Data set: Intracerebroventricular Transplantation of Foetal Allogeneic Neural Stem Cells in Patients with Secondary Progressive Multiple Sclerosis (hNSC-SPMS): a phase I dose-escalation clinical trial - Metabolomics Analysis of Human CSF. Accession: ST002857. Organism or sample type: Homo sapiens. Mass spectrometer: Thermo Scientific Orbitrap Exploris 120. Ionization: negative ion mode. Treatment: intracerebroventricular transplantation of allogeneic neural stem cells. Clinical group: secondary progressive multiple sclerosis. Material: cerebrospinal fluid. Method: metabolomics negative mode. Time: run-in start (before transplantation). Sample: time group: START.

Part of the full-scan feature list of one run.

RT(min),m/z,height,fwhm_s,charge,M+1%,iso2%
2.78,881.083,2.1e5,3,-,-,-
2.78,317.072,1.3e5,3,-,-,-
2.78,919.059,1.1e5,2,-,-,-
2.78,117.933,1.5e5,3,-,-,-
2.79,445.084,1.2e6,2,-,-,-
2.79,551.148,1.1e6,2,1,20,20
2.79,511.115,9.5e5,2,-,-,-
2.79,449.043,9.3e5,2,1,30,-
2.79,683.172,9.1e5,2,1,68,-
2.79,565.164,4.7e5,2,-,-,-
2.79,526.133,4.3e5,2,-,-,-
2.79,603.140,4.0e5,2,-,-,-
2.79,905.228,3.9e5,1,-,-,-
2.79,582.118,3.2e5,2,-,-,-
2.79,580.053,3.2e5,2,-,-,-
2.79,449.098,3.0e5,2,-,-,-
2.79,431.087,2.7e5,1,-,-,-
2.79,575.109,1.3e6,2,1,50,-
2.79,550.127,7.6e5,2,-,-,-
2.79,549.132,3.9e5,1,-,-,-
2.79,559.015,3.8e5,2,-,-,-
2.79,116.972,3.5e5,2,-,-,-
2.79,546.132,2.5e5,2,-,-,-
2.79,66.010,1.8e5,4,-,-,-
2.80,78.919,6.6e5,5,-,-,-
2.80,125.900,3.0e5,2,-,-,-
2.80,525.132,9.8e5,2,-,-,-
2.80,583.512,4.6e5,1,-,-,-
2.80,335.220,2.5e5,3,-,-,-
2.81,734.095,1.5e6,1,1,67,56
2.81,727.609,5.2e5,2,-,-,-
2.82,300.026,3.7e5,2,-,-,-
2.82,372.120,3.1e5,3,-,-,-
2.82,894.206,1.4e6,3,-,-,-
2.82,429.195,1.3e6,1,1,26,-
2.82,877.215,1.0e6,3,1,72,52
2.82,599.060,2.0e5,2,-,-,-
2.82,892.232,2.0e5,2,-,-,-
2.82,333.138,1.7e5,1,-,-,-
2.82,312.172,1.7e5,3,-,-,-
2.82,387.097,1.6e5,2,-,-,-
2.82,660.550,1.4e5,1,-,-,-
2.82,172.958,1.2e5,2,-,-,-
2.82,372.276,1.3e6,1,1,18,-
2.82,255.233,1.0e6,2,-,-,-
2.82,731.067,6.3e5,2,1,67,46
2.82,473.385,3.9e5,2,-,-,-
2.82,593.373,3.7e5,2,-,-,-
2.82,453.271,3.5e5,5,-,-,-
2.82,613.541,3.4e5,1,-,-,-
2.82,611.384,3.1e5,1,-,-,-
2.82,701.594,2.2e5,2,-,-,-
2.82,534.354,2.1e5,1,-,-,-
2.82,557.479,2.0e5,1,-,-,-
2.82,82.954,1.5e5,3,-,-,-
2.82,163.040,1.3e5,2,-,-,-
2.82,569.329,1.1e5,1,-,-,-
2.82,277.184,9.7e4,1,-,-,-
2.83,845.612,2.3e5,3,1,65,-
2.83,373.117,2.0e5,3,-,-,-
2.83,833.349,2.0e5,1,-,-,-
2.83,340.203,1.8e5,2,-,-,-
2.83,585.511,1.7e5,1,-,-,-
2.83,954.124,1.7e5,2,-,-,-
2.83,520.394,8.7e4,2,-,-,-
2.83,443.242,1.1e6,2,1,23,34
2.83,895.206,9.3e5,3,1,85,48
2.83,510.365,7.5e5,3,-,-,-
2.83,587.339,4.5e5,3,-,-,-
2.83,617.482,2.7e5,2,-,-,-
2.83,749.077,2.6e5,1,-,-,-
2.83,924.401,2.3e5,1,-,-,-
2.83,818.592,2.0e5,2,-,-,-
2.83,101.024,2.0e5,2,-,-,-
2.83,677.550,1.8e5,2,-,-,-
2.83,611.329,1.6e5,2,-,-,-
2.84,785.054,9.4e5,2,1,55,66
2.84,279.233,6.7e5,1,1,27,-
2.84,613.076,4.9e5,2,1,53,-
2.84,391.306,3.9e5,2,1,31,-
2.84,221.121,3.3e5,2,-,-,-
2.84,636.128,2.7e5,1,1,62,-
2.84,417.341,2.2e5,2,-,-,-
2.84,441.263,2.2e5,2,-,-,-
2.84,885.550,2.2e5,3,-,-,-
2.84,423.074,1.9e5,2,-,-,-
2.84,596.102,1.7e5,2,-,-,-
2.84,135.895,1.6e5,2,-,-,-
2.84,611.133,1.4e5,1,-,-,-
2.84,800.124,1.2e5,1,-,-,-
2.84,266.151,8.6e4,1,-,-,-
2.84,136.863,5.4e5,4,-,-,-
2.84,859.091,3.5e5,4,-,-,-
2.84,739.103,2.7e5,1,-,-,-
2.84,797.126,2.1e5,1,-,-,-
2.84,663.105,1.7e5,1,-,-,-
2.85,665.102,1.6e5,1,-,-,-
2.85,449.295,1.5e5,2,-,-,-
2.85,741.101,1.4e5,1,-,-,-
2.85,241.217,1.1e6,2,-,-,-
2.85,468.289,3.5e5,3,-,-,-
2.85,365.218,2.4e5,1,-,-,-
2.86,595.102,4.4e5,4,-,-,-
2.86,647.110,2.4e5,1,-,-,-
2.86,567.088,1.5e6,1,-,-,-
2.86,74.991,1.4e6,2,-,-,-
2.86,317.072,1.3e6,1,-,-,-
2.86,857.093,6.7e5,3,1,49,-
2.86,285.065,6.4e5,2,-,-,-
2.86,227.022,6.3e5,2,-,-,-
2.86,299.099,6.2e5,2,-,-,-
2.86,275.054,6.2e5,3,-,-,-
2.86,433.066,5.6e5,1,-,-,-
2.86,74.990,5.0e5,2,-,-,-
2.86,359.084,4.8e5,2,-,-,-
2.86,569.085,4.5e5,1,-,-,-
2.86,321.063,4.5e5,1,-,-,-
2.86,225.008,4.5e5,2,-,-,-
2.86,448.064,4.4e5,1,-,-,-
2.86,323.220,4.3e5,1,-,-,-
2.86,805.105,4.1e5,3,-,-,-
2.86,93.001,3.9e5,2,-,-,-
2.86,99.926,3.9e5,3,-,-,-
2.86,127.001,3.8e5,2,-,-,-
2.86,625.166,3.8e5,1,-,-,-
2.86,804.106,3.7e5,5,-,-,-
2.86,150.009,3.7e5,3,-,-,-
2.86,715.610,3.0e5,1,-,-,-
2.86,103.040,2.8e5,2,-,-,-
2.86,125.900,2.7e5,3,-,-,-
2.87,241.039,1.3e6,2,-,-,-
2.87,225.062,1.2e6,2,-,-,-
2.87,155.002,6.0e5,3,-,-,-
2.87,339.200,5.8e5,16,-,-,-
2.87,595.156,5.6e5,1,-,-,-
2.87,931.131,5.4e5,2,-,-,-
2.87,300.043,4.5e5,2,-,-,-
2.87,723.108,3.3e5,3,-,-,-
2.87,236.096,2.5e5,4,-,-,-
2.87,337.205,2.4e5,1,-,-,-
2.87,159.942,2.3e5,3,-,-,-
2.87,300.026,6.4e5,2,-,-,-
2.87,89.024,5.0e5,15,-,-,-
2.87,301.023,4.6e5,2,-,-,-
2.87,88.004,4.5e5,2,-,-,-
2.87,277.051,3.3e5,3,-,-,-
2.87,584.079,2.8e5,2,-,-,-
2.87,365.164,2.5e5,5,-,-,-
2.87,160.937,2.3e5,3,-,-,-
2.87,703.340,9.4e5,2,-,-,-
2.87,504.122,9.4e5,2,1,35,-
2.87,551.148,6.8e5,1,-,-,-
2.87,930.133,4.6e5,2,-,-,-
2.88,671.154,1.5e6,1,-,-,-
2.88,511.115,1.1e6,1,-,-,-
2.88,611.133,9.6e5,1,1,51,-
2.88,449.043,6.8e5,1,-,-,-
2.88,136.892,5.6e5,2,-,-,-
2.88,929.133,4.2e5,2,-,-,-
2.88,565.163,4.1e5,1,-,-,-
2.88,871.161,2.1e5,2,-,-,-
2.88,587.339,4.6e5,2,-,-,-
2.88,445.239,3.9e5,1,-,-,-
2.88,156.945,3.1e5,5,-,-,-
2.88,441.263,2.5e5,1,-,-,-
2.89,511.359,7.7e5,3,-,-,-
2.89,391.306,5.0e5,1,-,-,-
2.89,239.077,9.6e5,1,-,-,-
2.89,519.391,5.4e5,2,-,-,-
2.89,803.106,4.6e5,12,-,-,-
2.89,732.067,4.1e5,1,-,-,-
2.89,844.607,3.8e5,5,-,-,-
2.89,733.065,3.2e5,1,1,36,-
2.89,611.329,2.1e5,1,-,-,-
2.89,449.294,2.0e5,6,-,-,-
2.89,326.188,2.0e5,1,-,-,-
2.89,340.203,1.5e5,6,-,-,-
2.89,74.991,1.1e5,4,-,-,-
2.89,134.047,1.0e5,6,-,-,-
2.90,893.156,1.5e6,4,-,-,-
2.90,895.155,1.1e6,4,1,43,-
2.90,473.385,8.3e5,2,-,-,-
2.90,533.352,7.6e5,3,1,39,-
2.90,126.965,7.0e5,15,-,-,-
2.90,283.264,7.0e5,2,-,-,-
2.90,449.258,6.4e5,2,1,24,-
2.90,253.217,5.3e5,2,-,-,-
2.90,593.373,4.7e5,2,-,-,-
2.90,407.266,4.7e5,3,-,-,-
2.90,613.541,4.3e5,2,-,-,-
2.90,845.616,4.0e5,2,-,-,-
2.90,701.594,3.5e5,3,1,69,-
2.90,617.482,3.3e5,2,1,56,-
2.90,583.494,3.0e5,2,-,-,-
2.90,611.383,2.6e5,4,-,-,-
2.90,465.307,2.2e5,2,-,-,-
2.90,227.202,1.6e5,3,-,-,-
2.90,551.362,1.6e5,2,-,-,-
2.90,171.103,1.4e5,3,-,-,-
2.90,277.184,1.4e5,9,-,-,-
